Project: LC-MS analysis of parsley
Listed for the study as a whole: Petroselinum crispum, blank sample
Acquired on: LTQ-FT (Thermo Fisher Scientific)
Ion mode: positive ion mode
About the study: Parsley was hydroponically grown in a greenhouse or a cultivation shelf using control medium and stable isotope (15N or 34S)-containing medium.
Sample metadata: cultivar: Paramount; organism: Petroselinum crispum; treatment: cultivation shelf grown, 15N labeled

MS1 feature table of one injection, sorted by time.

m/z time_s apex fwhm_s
172.0731 2817 5.7e4 47
614.3003 2819 6.7e4 21
552.8713 2819 5.5e4 37
673.2104 2819 4.4e4 15
1193.3182 2821 6.5e4 13
789.8079 2821 3.2e4 21
614.3162 2822 5.3e4 11
595.2019 2822 4.4e4 13
561.1954 2825 7.0e4 19
691.0639 2827 2.8e4 6
555.2222 2829 6.1e4 16
459.1494 2829 4.3e4 21
477.1730 2830 3.5e4 17
552.8809 2833 5.3e4 11
691.0908 2833 5.2e4 8
502.6186 2833 3.2e4 6
653.2221 2835 9.3e4 19
313.1257 2835 4.8e4 19
271.0599 2837 7.7e4 19
711.2281 2837 5.1e4 16
979.3228 2837 4.7e4 14
707.2672 2838 8.0e4 24
815.2756 2838 5.7e4 26
614.2942 2838 5.5e4 22
746.2649 2838 3.9e4 17
1121.3482 2838 3.6e4 13
865.2180 2840 9.7e4 12
1161.3433 2840 5.0e4 11
614.2718 2840 3.4e4 8
614.2851 2841 4.9e4 16
552.8587 2841 4.5e4 16
435.1986 2841 3.3e4 16
691.0807 2843 4.5e4 34
789.7971 2843 3.1e4 25
893.3228 2844 7.8e4 28
906.3594 2844 4.6e4 11
1083.2607 2846 8.6e4 18
614.2747 2846 5.2e4 8
691.0539 2846 5.1e4 8
929.3574 2846 5.1e4 25
172.0733 2846 4.7e4 39
552.8487 2846 4.6e4 6
502.5912 2846 3.2e4 8
753.3019 2847 3.3e4 15
681.1660 2849 7.9e4 13
614.3161 2851 3.6e4 18
649.2107 2851 2.8e4 15
770.3146 2851 2.5e4 15
552.8820 2853 4.1e4 18
691.1130 2854 3.2e4 15
130.2341 2854 3.0e4 13
645.1126 2854 2.8e4 17
1215.3050 2854 2.7e4 22
487.2517 2856 1.0e5 14
614.3068 2856 7.0e4 20
552.8748 2856 6.9e4 22
599.2673 2856 3.5e4 12
543.1846 2856 3.2e4 20
469.2281 2856 2.5e4 12
271.0599 2858 9.5e4 15
1119.3779 2858 6.1e4 10
581.1658 2858 5.2e4 15
486.2546 2858 3.3e4 15
313.1260 2861 4.4e4 39
789.8105 2861 4.3e4 14
1105.7174 2861 3.1e4 19
130.2342 2864 4.8e4 10
1343.8819 2864 3.2e4 13
1348.9166 2864 2.6e4 8
614.2830 2866 1.0e5 17
691.0649 2866 9.2e4 13
502.5981 2866 5.3e4 13
394.9010 2866 3.8e4 12
1301.3850 2866 3.0e4 27
963.5339 2866 2.7e4 58
552.8559 2868 8.5e4 10
1120.6135 2868 6.8e4 37
1127.6343 2868 5.7e4 33
1122.3608 2868 5.3e4 33
1105.6810 2868 4.2e4 15
1125.8708 2868 3.9e4 33
425.2775 2868 3.7e4 12
921.4122 2868 3.1e4 10
482.1015 2868 3.1e4 47
460.7159 2868 2.9e4 13
368.5731 2868 2.8e4 22
519.9620 2868 2.7e4 40
614.2711 2869 1.1e5 7
552.8474 2869 9.2e4 5
843.0972 2869 7.6e4 53
562.0731 2869 7.2e4 50
1124.1128 2869 5.9e4 63
673.2222 2869 5.8e4 55
502.5893 2869 5.8e4 12
394.8952 2869 4.9e4 13
425.2698 2869 3.8e4 8
368.5688 2869 3.6e4 12
559.4522 2869 3.3e4 40
483.0720 2869 3.1e4 44
460.7086 2869 2.9e4 15
751.7711 2871 3.3e4 48
671.9654 2871 3.3e4 50
651.3499 2871 3.2e4 25
651.0885 2871 3.2e4 30
651.0994 2871 3.2e4 18
394.9025 2871 2.7e4 12
845.0767 2871 2.6e4 60
480.1722 2871 2.6e4 45
519.2120 2873 1.0e5 50
517.7184 2873 1.0e5 58
964.8252 2873 9.8e4 50
962.2457 2873 9.1e4 52
516.9749 2873 7.7e4 56
967.4178 2873 7.2e4 67
959.6803 2873 6.5e4 44
518.4641 2873 5.8e4 58
563.8340 2873 4.8e4 42
519.1136 2873 4.6e4 32
650.9593 2873 4.3e4 20
613.6917 2873 4.2e4 72
839.1662 2873 4.1e4 52
480.4927 2873 3.1e4 52
615.7912 2873 3.0e4 40
960.9612 2873 2.9e4 35
560.7595 2873 2.9e4 45
520.3378 2873 2.7e4 47
651.0734 2873 2.5e4 23
552.8623 2874 1.1e5 15
691.0734 2874 1.1e5 13
562.9521 2874 8.5e4 53
614.7396 2874 7.5e4 47
502.6059 2874 7.1e4 12
750.2044 2874 7.1e4 76
675.7499 2874 6.6e4 47
560.3231 2874 6.5e4 49
789.7930 2874 6.3e4 15
130.2342 2874 6.2e4 22
747.0902 2874 6.2e4 50
612.6471 2874 6.1e4 47
481.1349 2874 5.4e4 45
425.2838 2874 4.8e4 22
518.0910 2874 4.5e4 49
518.8378 2874 4.4e4 49
368.5798 2874 4.4e4 8
483.7212 2874 4.2e4 45
846.0700 2874 4.2e4 47
1105.6945 2874 4.1e4 10
520.7143 2874 4.0e4 42
479.8520 2874 2.8e4 55
652.1778 2876 1.0e5 28
183.0863 2876 8.7e4 15
677.0210 2876 5.9e4 53
748.6440 2876 5.4e4 50
394.9132 2876 4.2e4 10
425.2911 2876 3.6e4 8
368.5848 2876 3.3e4 18
394.9067 2878 5.6e4 10
921.4253 2878 4.0e4 17
519.5868 2878 3.8e4 50
1301.1409 2878 3.8e4 28
460.7240 2878 3.6e4 15
966.1200 2878 3.6e4 49
481.7789 2878 3.3e4 60
450.5052 2878 3.0e4 45
847.0654 2879 4.4e4 61
1353.9940 2879 3.1e4 30
691.0926 2881 8.9e4 18
394.9172 2881 4.3e4 17
1105.7271 2881 4.3e4 20
610.5687 2881 3.7e4 72
425.2981 2881 3.2e4 20
921.4454 2881 3.0e4 15
1348.9173 2881 2.9e4 10
552.8796 2883 8.5e4 17
172.0735 2883 5.4e4 18
502.6167 2883 5.2e4 17
614.3056 2884 9.6e4 33
460.7366 2884 2.7e4 15
614.3127 2886 1.0e5 13
552.8845 2886 8.2e4 8
502.6221 2886 4.4e4 15
394.9207 2886 4.2e4 12
368.5919 2886 2.7e4 10
745.0945 2888 2.5e4 26
552.8911 2889 3.5e4 16
746.1027 2889 3.4e4 43
715.1876 2893 4.0e4 11
183.0863 2895 7.0e4 34
535.1085 2895 3.7e4 12
767.2559 2895 3.1e4 18
313.1260 2895 2.7e4 11
585.1583 2899 3.0e4 13
502.6173 2899 2.8e4 18
614.2950 2900 5.6e4 13
691.0770 2900 5.2e4 10
172.0733 2900 4.0e4 22
301.0705 2902 3.7e4 8
552.8932 2904 4.9e4 10
907.3035 2904 2.6e4 15
463.1235 2907 4.0e4 14
614.3322 2907 3.1e4 21
552.9026 2907 2.7e4 7
691.1182 2907 2.6e4 22
743.2609 2910 4.2e4 11
372.1339 2911 4.6e4 10
797.2294 2911 3.2e4 17
505.2047 2913 4.4e4 14
937.2771 2917 1.0e5 14
789.8257 2917 2.7e4 28
172.0733 2918 3.3e4 6
691.1872 2921 4.8e4 16
552.8848 2921 4.5e4 21
665.1717 2921 3.9e4 11
502.6251 2921 3.1e4 25
681.1169 2924 8.2e4 15
565.1188 2924 3.2e4 11
172.0732 2925 3.7e4 18
301.0706 2927 7.5e4 20
183.0862 2927 5.3e4 6
551.1396 2927 4.2e4 19
552.8530 2927 3.6e4 8
446.1657 2927 2.6e4 16
1382.0885 2927 2.5e4 14
447.1627 2929 6.5e4 18
691.0750 2929 4.4e4 15
614.2845 2929 3.8e4 15
429.1390 2929 3.2e4 14
789.7968 2929 2.6e4 17
614.2930 2934 5.0e4 15
552.8645 2934 4.1e4 15
523.2879 2934 2.7e4 12
502.6054 2934 2.7e4 15
526.6725 2937 5.3e4 6
614.3055 2940 4.8e4 13
502.6157 2940 2.6e4 13
528.1679 2940 2.5e4 7
697.2488 2942 3.5e4 12
591.2775 2943 8.3e4 12
573.2539 2943 7.0e4 13
172.0727 2943 2.9e4 16
703.2938 2943 2.8e4 13
691.1021 2945 4.6e4 13
590.2805 2945 3.6e4 13
614.3172 2946 5.5e4 12
552.8874 2946 4.9e4 7
502.6264 2946 3.0e4 7
527.1590 2948 3.9e4 21
789.8242 2948 3.0e4 34
687.2284 2948 2.9e4 15
1382.1531 2948 2.5e4 15
1053.3368 2949 1.1e5 21
172.0731 2949 3.7e4 15
372.1338 2951 6.2e4 12
743.2607 2951 5.1e4 12
614.3306 2951 5.0e4 18
895.2468 2951 2.7e4 18
552.8997 2952 4.4e4 15
691.1230 2952 4.3e4 13
528.1683 2952 4.0e4 16
543.1841 2952 2.8e4 18
1473.3069 2957 5.9e4 13
271.0601 2957 3.2e4 17
172.0731 2957 3.1e4 15
871.3388 2959 3.7e4 14
607.1659 2961 3.8e4 12
1187.3963 2961 2.7e4 15
552.8906 2962 3.9e4 9
761.2285 2964 3.9e4 14
552.8810 2969 3.7e4 27
575.1391 2971 3.4e4 25
172.0734 2972 2.6e4 21
647.1943 2974 2.8e4 15
629.1707 2975 9.2e4 17
565.1551 2977 5.5e4 166
440.1629 2977 3.8e4 17
689.2952 2979 2.8e4 22
777.3089 2981 5.6e4 22
614.2895 2981 4.0e4 12
691.0708 2982 3.7e4 11
183.0861 2984 4.5e4 36
819.2851 2984 4.4e4 12
614.2771 2984 3.2e4 16
552.8518 2984 2.7e4 16
885.3290 2986 3.4e4 14
693.2873 2988 3.9e4 16
879.3433 2988 3.2e4 25
614.2966 2990 4.6e4 8
553.1552 2990 3.3e4 14
473.0665 2990 3.0e4 17
552.8741 2991 3.9e4 10
172.0731 2991 2.6e4 24
614.3146 2994 4.8e4 8
691.0974 2994 4.1e4 9
552.8816 2994 4.0e4 13
502.6213 2994 2.6e4 19
1127.2886 2996 2.8e4 13
691.0746 2997 3.9e4 16
552.8663 2997 3.8e4 11
614.2849 3002 3.9e4 11
1255.2625 3002 3.7e4 12
552.8564 3002 3.1e4 16
271.0600 3004 7.0e4 17
183.0860 3005 4.5e4 22
614.2759 3005 2.9e4 10
691.0563 3005 2.7e4 10
439.1553 3005 2.5e4 11
172.0734 3007 2.9e4 13
767.1662 3009 5.4e4 52
552.8812 3012 3.5e4 19
823.2284 3012 2.7e4 33
552.8875 3012 2.7e4 14
614.3118 3014 4.0e4 20
565.1700 3014 2.7e4 15
573.2514 3017 4.5e4 16
172.0730 3017 2.5e4 33
572.2543 3017 2.5e4 18
769.2002 3019 5.6e4 14
183.0859 3019 4.5e4 33
763.2437 3021 8.2e4 14
614.3273 3024 4.1e4 7
552.8871 3028 3.4e4 24
614.3183 3030 3.9e4 15
513.2669 3033 4.0e4 13
525.1964 3035 3.5e4 13
512.2699 3035 2.6e4 15
183.0863 3039 4.2e4 20
1023.2769 3041 8.7e4 19
801.1876 3041 7.0e4 17
614.2845 3041 3.7e4 21
659.2548 3043 5.7e4 15
311.1275 3043 2.6e4 8
763.2449 3045 9.1e4 17
367.1387 3045 6.8e4 15
551.1760 3045 4.1e4 15
691.0916 3045 4.0e4 21
614.3038 3045 3.8e4 21
614.2923 3047 4.4e4 19
313.0916 3047 3.6e4 10
552.8612 3048 3.8e4 15
689.2680 3048 3.8e4 23
656.2315 3048 3.5e4 15
681.2705 3048 3.1e4 11
440.6647 3048 3.1e4 9
1323.4512 3048 3.0e4 11
691.2629 3048 2.7e4 13
623.2124 3050 9.2e4 33
183.0861 3050 4.2e4 46
691.1107 3052 4.2e4 9
552.8953 3052 3.8e4 10
439.6646 3054 5.1e4 17
775.2771 3054 5.1e4 23
777.1877 3054 4.0e4 17
699.2970 3054 3.7e4 13
857.3025 3056 8.0e4 32
911.3470 3056 7.3e4 40
878.3214 3056 3.1e4 34
886.3218 3056 3.0e4 15
502.6307 3056 2.8e4 15
879.3195 3058 6.0e4 19
910.3501 3058 4.5e4 41
552.8847 3058 4.3e4 9
172.0735 3058 2.8e4 38
845.3021 3060 8.8e4 29
614.3105 3060 4.5e4 59
789.8191 3060 2.5e4 9
502.6212 3060 2.5e4 40
549.1603 3062 4.6e4 15
614.3005 3064 4.9e4 8
691.0862 3064 4.4e4 9
552.8722 3064 4.2e4 11
775.7780 3066 3.6e4 25
1323.4510 3067 4.8e4 11
693.2158 3067 2.8e4 16
889.2922 3069 1.2e5 18
313.0918 3069 4.6e4 15
614.3202 3069 4.6e4 10
691.0987 3069 3.9e4 48
552.8865 3069 3.6e4 12
552.8938 3071 3.3e4 23
183.0863 3073 4.1e4 23
461.1786 3073 3.1e4 16
585.1815 3076 3.0e4 17
589.1893 3076 2.6e4 11
477.1733 3078 8.0e4 17
476.1761 3078 5.3e4 17
691.0873 3082 3.0e4 15
847.2288 3082 2.8e4 21
775.2875 3082 2.7e4 19
589.2697 3084 2.6e4 19
715.2912 3088 7.6e4 25
615.2905 3088 2.7e4 19
599.2538 3094 4.1e4 16
935.3173 3097 7.4e4 14
614.3244 3097 3.7e4 24
693.1655 3103 4.8e4 16
614.3135 3103 2.7e4 12
517.2043 3105 7.9e4 16
516.2072 3105 6.3e4 16
521.1625 3105 3.9e4 12
691.0780 3107 2.9e4 10
